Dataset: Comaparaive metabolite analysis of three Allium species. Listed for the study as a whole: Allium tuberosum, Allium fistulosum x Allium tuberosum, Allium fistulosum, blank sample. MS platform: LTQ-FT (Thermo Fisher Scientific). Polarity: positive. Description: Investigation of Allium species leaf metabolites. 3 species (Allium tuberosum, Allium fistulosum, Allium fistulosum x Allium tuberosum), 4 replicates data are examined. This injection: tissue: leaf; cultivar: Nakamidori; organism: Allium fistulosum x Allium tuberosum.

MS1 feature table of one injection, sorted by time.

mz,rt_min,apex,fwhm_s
484.217,13.36,1.6e4,17
249.206,13.39,3.0e4,20
416.040,13.39,2.0e4,15
487.195,13.44,1.8e4,10
432.222,13.47,4.2e4,15
524.088,13.47,2.8e4,10
286.140,13.47,2.0e4,27
282.155,13.50,1.1e5,6
373.143,13.50,9.0e4,10
300.994,13.50,4.2e4,13
814.320,13.50,3.8e4,13
576.083,13.50,3.5e4,11
168.102,13.50,2.8e4,12
142.097,13.50,2.3e4,30
223.075,13.50,2.0e4,12
227.983,13.50,1.9e4,18
464.000,13.50,1.6e4,6
575.075,13.50,1.6e4,8
346.999,13.52,5.3e4,13
465.008,13.52,4.7e4,12
342.020,13.52,3.5e4,11
235.181,13.55,1.2e5,8
209.128,13.55,2.5e4,12
609.290,13.58,3.5e4,7
310.186,13.66,5.8e4,7
200.562,13.66,3.8e4,7
363.061,13.66,2.8e4,10
265.128,13.69,8.7e4,10
223.118,13.69,2.1e4,8
359.066,13.69,1.9e4,7
265.128,13.72,7.4e4,7
300.165,13.72,2.7e4,7
365.053,13.72,2.3e4,7
576.083,13.75,4.9e4,11
195.088,13.75,2.4e4,23
814.321,13.77,3.9e4,8
346.999,13.80,5.1e4,8
209.128,13.80,4.2e4,5
469.353,13.80,4.2e4,167
300.994,13.80,4.0e4,10
465.008,13.80,3.5e4,6
267.144,13.80,3.3e4,8
342.020,13.80,3.2e4,10
168.102,13.82,7.9e4,6
540.946,13.82,2.3e4,36
420.222,13.85,5.1e4,6
142.098,13.85,2.3e4,33
270.155,13.88,1.0e5,10
253.128,13.91,6.0e4,10
298.186,13.91,2.1e4,12
284.134,13.94,2.4e4,12
224.012,13.97,5.0e4,10
284.062,13.97,3.1e4,24
423.100,13.99,6.2e4,10
253.128,14.02,6.3e4,31
306.999,14.05,2.5e4,20
249.206,14.08,3.2e4,29
345.086,14.15,2.1e4,8
142.097,14.18,2.7e4,19
224.012,14.26,5.5e4,26
423.100,14.26,3.4e4,6
235.181,14.31,1.1e5,7
142.098,14.31,2.2e4,10
812.417,14.34,2.2e4,11
389.111,14.34,1.7e4,20
394.128,14.39,6.4e4,22
224.012,14.39,6.2e4,25
540.612,14.45,3.7e4,28
142.097,14.45,2.7e4,12
195.088,14.50,3.0e4,51
417.126,14.56,4.4e4,9
249.206,14.56,3.4e4,10
142.097,14.56,3.2e4,27
274.006,14.59,4.9e4,34
266.232,14.62,3.2e4,27
376.106,14.62,2.4e4,10
628.194,14.62,1.9e4,75
166.086,14.68,6.7e4,7
382.170,14.68,3.6e4,15
810.875,14.68,2.6e4,252
390.048,14.70,2.3e4,8
810.893,14.73,1.8e4,15
811.917,14.81,5.7e4,58
167.089,14.81,1.8e4,8
414.284,14.84,3.9e4,12
810.373,14.84,3.5e4,218
398.104,14.84,2.6e4,15
207.110,14.87,8.2e4,10
460.181,14.87,6.9e4,7
166.085,14.87,6.3e4,8
610.294,14.87,1.9e4,70
166.087,14.90,7.1e4,7
681.307,14.90,6.1e4,7
376.028,14.90,1.6e4,52
609.258,14.93,3.4e4,89
516.229,15.01,3.9e4,15
142.097,15.01,2.6e4,17
195.088,15.01,2.5e4,14
266.232,15.03,3.8e4,24
294.264,15.03,2.3e4,17
810.934,15.03,2.3e4,172
935.265,15.06,3.9e4,13
227.983,15.06,1.7e4,35
224.012,15.10,5.0e4,12
342.067,15.10,2.6e4,12
396.089,15.10,2.2e4,18
494.085,15.15,3.5e4,10
380.033,15.18,9.0e4,6
224.012,15.18,5.9e4,38
298.150,15.18,2.7e4,11
457.030,15.18,1.6e4,8
142.097,15.20,3.8e4,20
634.194,15.20,3.1e4,6
501.114,15.20,2.4e4,12
251.061,15.20,1.8e4,18
729.208,15.20,1.6e4,12
296.170,15.23,1.1e5,11
810.433,15.23,3.5e4,37
324.202,15.23,2.2e4,11
379.069,15.23,2.1e4,8
382.029,15.23,1.7e4,8
220.118,15.26,1.0e5,9
573.189,15.26,8.3e4,8
250.128,15.26,4.3e4,11
354.065,15.26,3.1e4,6
470.356,15.26,1.7e4,30
376.106,15.28,5.4e4,9
274.007,15.28,4.2e4,68
294.264,15.28,2.2e4,24
224.012,15.35,5.6e4,29
292.048,15.38,5.2e4,19
380.032,15.40,8.5e4,17
686.189,15.40,6.9e4,6
386.994,15.40,3.3e4,12
203.139,15.43,7.0e4,8
152.020,15.43,4.8e4,13
810.400,15.43,4.3e4,15
1495.678,15.43,1.9e4,19
309.075,15.48,2.2e4,13
609.259,15.51,3.8e4,8
195.088,15.59,2.2e4,12
789.209,15.62,4.2e4,7
810.433,15.62,2.4e4,9
935.268,15.65,7.3e4,10
463.131,15.65,2.7e4,25
872.132,15.70,5.1e4,14
1185.778,15.70,5.0e4,11
773.116,15.70,3.4e4,11
773.278,15.70,2.2e4,11
199.108,15.70,2.1e4,16
800.126,15.70,1.9e4,9
873.140,15.73,6.6e4,18
826.126,15.73,4.2e4,18
266.233,15.73,4.0e4,37
377.041,15.73,3.6e4,117
376.042,15.73,2.8e4,22
1186.743,15.73,2.7e4,11
610.275,15.73,2.6e4,9
158.081,15.73,2.3e4,7
611.166,15.73,2.0e4,25
378.029,15.73,1.7e4,18
224.186,15.73,1.7e4,16
249.206,15.76,4.0e4,34
799.679,15.76,3.4e4,14
1159.322,15.76,3.1e4,7
381.035,15.76,2.5e4,66
1259.309,15.79,6.1e4,9
224.012,15.79,5.0e4,7
773.267,15.79,4.2e4,14
142.097,15.79,4.2e4,41
1232.851,15.79,3.2e4,7
773.094,15.79,1.7e4,14
455.097,15.82,5.6e4,16
920.256,15.82,5.4e4,13
376.031,15.82,2.2e4,26
198.185,15.82,2.1e4,34
773.105,15.82,2.1e4,7
554.112,15.85,1.2e5,16
281.160,15.85,4.9e4,11
1019.198,15.85,4.9e4,11
294.264,15.85,1.8e4,34
920.220,15.89,2.5e4,11
446.090,15.89,1.6e4,10
810.433,15.92,2.8e4,27
224.012,15.95,5.8e4,15
297.057,15.95,4.0e4,17
323.170,15.95,2.6e4,10
284.044,15.99,1.6e4,8
609.289,16.11,5.9e4,10
540.612,16.11,3.8e4,56
469.353,16.11,3.6e4,26
376.042,16.11,2.3e4,31
142.098,16.14,2.9e4,5
142.097,16.22,3.3e4,9
194.030,16.22,3.3e4,5
224.012,16.25,4.9e4,10
459.208,16.28,2.5e4,15
518.172,16.34,1.1e5,9
224.012,16.34,5.7e4,14
194.031,16.34,4.9e4,9
1052.236,16.37,5.7e4,5
425.074,16.37,2.7e4,10
196.026,16.37,2.4e4,9
420.094,16.37,2.3e4,14
382.029,16.37,1.6e4,36
959.138,16.40,5.0e4,10
555.114,16.40,4.3e4,16
142.097,16.40,3.7e4,33
954.158,16.40,2.3e4,9
421.170,16.40,1.9e4,10
394.337,16.40,1.6e4,9
703.210,16.43,3.6e4,10
859.234,16.43,3.3e4,10
231.064,16.43,2.8e4,10
876.240,16.43,2.7e4,9
249.206,16.43,2.7e4,12
342.176,16.45,5.9e4,10
325.149,16.45,5.6e4,12
1495.680,16.48,1.7e4,18
493.155,16.51,3.8e4,16
556.107,16.51,2.5e4,16
224.012,16.60,7.1e4,24
306.999,16.60,3.7e4,62
726.217,16.60,2.4e4,7
195.088,16.63,2.5e4,76
224.543,16.63,2.4e4,9
531.067,16.66,2.9e4,16
920.381,16.66,2.2e4,14
640.235,16.69,2.5e4,7
412.032,16.69,1.6e4,9
236.184,16.72,3.1e4,31
376.042,16.72,3.0e4,19
291.144,16.72,1.8e4,17
818.411,16.75,1.8e4,19
450.197,16.83,3.0e4,14
227.983,16.83,2.5e4,20
383.227,16.83,2.0e4,10
428.115,16.86,2.6e4,13
372.129,16.86,1.7e4,8
224.186,16.89,1.6e4,28
1118.721,16.91,4.7e4,83
540.946,16.91,2.8e4,45
318.155,16.91,2.5e4,11
239.567,16.91,2.5e4,19
446.088,16.91,1.7e4,12
251.052,16.94,2.6e4,6
410.067,16.96,1.2e5,9
307.168,16.96,9.8e4,14
469.353,16.96,4.1e4,51
412.064,16.96,2.8e4,6
339.165,16.96,2.0e4,6
266.232,17.04,3.8e4,72
386.202,17.04,3.5e4,8
537.149,17.09,2.9e4,57
195.088,17.09,2.5e4,17
859.214,17.09,2.2e4,6
205.097,17.12,9.3e4,7
703.280,17.12,5.1e4,9
302.123,17.12,3.8e4,14
609.259,17.12,3.3e4,27
399.617,17.12,2.6e4,9
378.025,17.12,1.8e4,33
380.148,17.15,3.5e4,9
720.307,17.17,6.1e4,9
376.042,17.17,2.7e4,14
1081.301,17.20,6.5e4,6
224.012,17.20,6.0e4,20
907.370,17.20,5.0e4,9
671.292,17.22,3.1e4,6
607.264,17.22,1.7e4,16
667.850,17.25,8.8e4,11
249.206,17.25,3.3e4,36
497.249,17.25,2.1e4,8
609.229,17.25,1.9e4,11
246.119,17.25,1.9e4,11
565.239,17.27,9.2e4,9
387.104,17.27,3.6e4,6
453.295,17.27,1.8e4,8
573.265,17.30,1.2e5,8
515.115,17.30,4.9e4,9
506.213,17.30,3.4e4,6
859.212,17.30,3.3e4,6
1495.683,17.30,2.3e4,18
188.071,17.30,1.8e4,8
625.275,17.30,1.7e4,8
628.195,17.32,2.1e4,54
386.202,17.43,3.4e4,6
758.290,17.43,2.6e4,6
469.100,17.43,1.9e4,6
810.878,17.43,1.8e4,19
227.983,17.43,1.5e4,12
1118.722,17.45,5.4e4,93
391.125,17.48,1.2e5,10
750.264,17.48,5.1e4,17
142.097,17.48,4.1e4,11
249.206,17.48,3.6e4,12
720.253,17.50,6.7e4,11
266.232,17.50,3.9e4,64
348.165,17.53,1.1e5,8
254.572,17.53,3.6e4,9
431.063,17.53,3.1e4,9
331.102,17.53,3.0e4,9
939.413,17.53,2.5e4,6
331.139,17.55,4.1e4,14
391.284,17.55,3.0e4,12
444.079,17.55,1.7e4,9
194.030,17.58,5.9e4,9
708.307,17.58,3.4e4,11
537.149,17.58,3.1e4,41
361.149,17.58,1.9e4,9
804.236,17.61,4.4e4,11
235.057,17.61,4.4e4,6
142.097,17.61,4.1e4,12
554.172,17.61,3.4e4,6
376.042,17.61,2.7e4,23
738.318,17.63,5.2e4,8
969.423,17.63,4.4e4,12
269.578,17.63,4.1e4,9
461.074,17.63,3.9e4,6
494.187,17.66,8.3e4,15
531.080,17.66,3.7e4,8
249.206,17.66,3.3e4,18
447.143,17.66,2.5e4,27
444.083,17.68,2.4e4,18
810.934,17.71,2.9e4,9
367.160,17.73,2.5e4,8
390.130,17.73,2.3e4,11
610.294,17.73,2.3e4,32
227.983,17.73,1.7e4,27
142.097,17.76,4.2e4,24
224.012,17.78,5.6e4,22
470.114,17.78,3.8e4,8
474.161,17.78,2.0e4,9
470.095,17.78,1.7e4,22
611.287,17.81,4.2e4,199
236.184,17.81,3.1e4,45
366.212,17.81,2.7e4,15
757.188,17.81,1.8e4,12
421.170,17.84,7.2e4,10
365.138,17.84,6.2e4,12
586.083,17.84,2.2e4,18
280.599,17.87,3.4e4,7
815.225,17.87,2.4e4,8
451.177,17.89,9.9e4,7
765.375,17.89,9.8e4,7
782.402,17.89,6.6e4,5
483.116,17.89,6.3e4,10
482.108,17.89,4.4e4,7
648.156,17.89,4.3e4,10
602.152,17.89,2.1e4,8
382.029,17.89,1.8e4,9
260.085,17.93,7.9e4,6
1119.726,17.93,3.0e4,93
224.012,17.95,4.7e4,8
644.236,17.95,3.1e4,10
376.043,17.95,2.8e4,15
335.170,17.95,2.4e4,8
536.197,17.98,4.3e4,14
609.260,18.03,3.3e4,14
419.190,18.05,1.6e4,10
540.612,18.08,4.0e4,33
811.437,18.10,1.9e4,61
377.180,18.13,3.3e4,9
386.015,18.13,2.1e4,70
540.947,18.15,3.3e4,36
811.919,18.18,4.7e4,54
306.999,18.18,4.1e4,74
810.376,18.18,2.5e4,38
284.044,18.18,2.4e4,8
733.290,18.20,2.4e4,9
892.251,18.26,7.5e4,10
644.124,18.29,3.7e4,37
195.088,18.29,2.6e4,78
284.583,18.29,2.3e4,14
294.264,18.29,2.2e4,57
373.149,18.32,6.7e4,15
408.186,18.32,5.6e4,17
540.612,18.32,3.7e4,18
344.134,18.32,2.5e4,11
376.032,18.32,1.6e4,50
504.219,18.35,6.5e4,7
519.164,18.35,3.9e4,14
217.154,18.38,8.6e4,5
810.433,18.38,3.6e4,147
142.097,18.40,4.7e4,21
1103.704,18.40,1.6e4,10
386.051,18.43,3.3e4,6
470.120,18.43,1.6e4,8
472.104,18.46,4.2e4,16
420.186,18.46,3.2e4,8
224.012,18.48,4.1e4,8
818.413,18.48,1.8e4,13
302.020,18.48,1.8e4,13
417.103,18.50,2.8e4,20
224.012,18.53,5.6e4,61
249.206,18.53,3.2e4,50
558.107,18.55,5.7e4,16
440.204,18.55,2.2e4,12
206.030,18.55,1.6e4,13
223.057,18.55,1.6e4,6
